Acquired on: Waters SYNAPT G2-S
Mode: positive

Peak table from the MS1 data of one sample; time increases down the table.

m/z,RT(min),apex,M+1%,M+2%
175.0072,1.40,4.0e3,-,-
118.0653,1.40,3.6e3,-,-
182.0811,1.40,3.5e3,-,-
149.0598,1.40,3.2e3,-,-
406.1439,1.40,3.1e3,-,-
188.0683,1.40,2.1e3,-,-
428.1255,1.40,1.8e3,-,-
292.1172,1.40,1.8e3,-,-
226.0228,1.40,1.7e3,-,-
121.0647,1.40,1.4e3,-,-
204.0335,1.40,1.4e3,-,-
107.0492,1.40,9.6e2,-,-
481.9531,1.40,6.3e2,-,-
564.0480,1.49,3.1e3,-,-
353.1119,1.49,3.0e3,-,-
744.0813,1.49,2.3e3,-,-
369.2131,1.49,2.0e3,-,-
335.1274,1.49,1.7e3,-,-
680.2007,1.49,1.3e3,-,-
328.0571,1.49,1.1e3,-,-
480.9454,1.49,9.2e2,-,-
405.0079,1.49,8.6e2,-,-
444.1001,1.49,6.0e2,-,-
334.0969,1.55,5.9e3,-,-
379.1197,1.55,4.0e3,17,-
226.0450,1.55,3.7e3,-,-
442.9631,1.55,3.0e3,-,-
212.0528,1.55,2.7e3,-,-
204.0619,1.55,2.6e3,-,-
273.1073,1.55,2.4e3,-,-
350.1197,1.55,2.4e3,31,-
646.0384,1.55,2.2e3,-,-
744.0751,1.55,1.9e3,-,-
450.0172,1.55,1.9e3,-,-
294.1017,1.55,1.8e3,-,-
633.0042,1.55,1.7e3,-,-
287.1342,1.55,1.6e3,-,-
660.9991,1.55,1.4e3,-,-
272.1221,1.55,1.2e3,-,-
227.1023,1.55,1.2e3,-,-
